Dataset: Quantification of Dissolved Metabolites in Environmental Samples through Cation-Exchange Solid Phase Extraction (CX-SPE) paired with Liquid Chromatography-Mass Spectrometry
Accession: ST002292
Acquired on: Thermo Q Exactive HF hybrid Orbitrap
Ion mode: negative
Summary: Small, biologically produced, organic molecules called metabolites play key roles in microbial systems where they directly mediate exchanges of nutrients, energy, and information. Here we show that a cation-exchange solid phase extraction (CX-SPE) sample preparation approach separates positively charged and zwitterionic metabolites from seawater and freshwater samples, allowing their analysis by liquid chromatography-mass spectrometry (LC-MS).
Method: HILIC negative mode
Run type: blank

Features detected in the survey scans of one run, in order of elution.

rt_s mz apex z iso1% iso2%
3 225.046 2.9e5 - - -
3 224.038 2.3e5 - - -
3 242.050 2.2e5 - - -
3 148.113 1.8e5 - - -
3 197.015 1.8e5 - - -
3 198.023 1.5e5 - - -
3 135.035 1.1e5 - - -
3 212.877 1.0e5 - - -
3 146.097 7.1e4 - - -
3 93.019 5.9e4 - - -
3 91.980 5.7e4 - - -
3 216.070 5.3e4 - - -
4 244.065 3.5e5 - - -
4 91.042 8.9e4 - - -
4 157.999 6.7e4 - - -
4 200.002 5.0e4 - - -
7 85.003 4.2e4 - - -
8 88.003 3.3e5 - - -
8 72.992 2.1e5 - - -
8 71.013 1.8e5 - - -
8 82.953 1.3e5 - - -
8 115.920 1.2e5 - - -
8 63.991 1.2e5 - - -
8 84.950 9.5e4 - - -
8 129.019 9.1e4 - - -
8 98.955 8.2e4 - - -
8 68.995 7.5e4 - - -
8 111.008 6.9e4 - - -
8 68.024 6.7e4 - - -
8 127.039 6.0e4 - - -
8 135.044 5.6e4 - - -
9 115.003 3.0e5 - - -
9 112.998 2.9e5 - - -
9 87.008 2.7e5 - - -
9 98.024 2.5e5 - - -
9 112.985 2.3e5 - - -
9 92.050 2.1e5 - - -
9 85.040 1.7e5 - - -
9 87.019 1.1e5 - - -
9 101.023 9.0e4 - - -
9 211.277 8.4e4 - - -
9 95.060 8.4e4 - - -
9 134.046 6.5e4 - - -
9 128.009 5.4e4 - - -
9 215.083 4.3e4 - - -
10 195.906 2.6e5 - - -
10 196.903 9.2e4 - - -
10 185.082 7.4e4 - - -
10 157.012 7.2e4 - - -
10 178.903 6.6e4 - - -
10 162.982 4.7e4 - - -
10 326.188 4.3e4 - - -
10 96.976 2.8e5 - - -
10 74.024 1.1e5 - - -
10 128.034 1.1e5 - - -
10 112.039 8.2e4 - - -
10 100.003 7.3e4 - - -
10 96.984 7.0e4 - - -
10 82.960 6.9e4 - - -
10 169.834 4.9e4 - - -
10 305.973 4.2e4 - - -
11 113.035 1.1e5 - - -
11 127.051 9.2e4 - - -
11 116.959 5.4e4 - - -
11 257.240 4.4e4 - - -
13 96.008 2.5e5 - - -
13 166.014 4.6e4 - - -
13 93.008 3.0e5 - - -
13 100.985 2.9e5 - - -
13 95.975 1.3e5 - - -
13 61.017 9.9e4 - - -
13 170.082 4.7e4 - - -
13 158.055 4.3e4 - - -
14 225.090 1.6e5 - - -
14 167.053 1.4e5 - - -
14 158.047 1.3e5 - - -
14 144.975 6.4e4 - - -
14 180.078 4.8e4 - - -
15 96.056 3.4e5 - - -
15 116.025 2.5e5 - - -
15 89.014 2.1e5 - - -
15 187.062 2.0e5 - - -
15 174.078 1.9e5 - - -
15 202.074 1.9e5 - - -
15 160.062 1.5e5 - - -
15 135.056 1.5e5 - - -
15 133.040 1.5e5 - - -
15 156.056 1.4e5 - - -
15 210.079 1.3e5 - - -
15 119.024 1.3e5 - - -
15 174.067 1.1e5 - - -
15 203.094 9.3e4 - - -
15 120.019 8.9e4 - - -
15 170.047 6.1e4 - - -
15 181.052 4.4e4 - - -
15 151.070 4.2e4 - - -
15 176.046 4.1e4 - - -
16 139.006 3.2e5 - - -
16 212.020 9.0e4 - - -
16 61.027 6.3e4 - - -
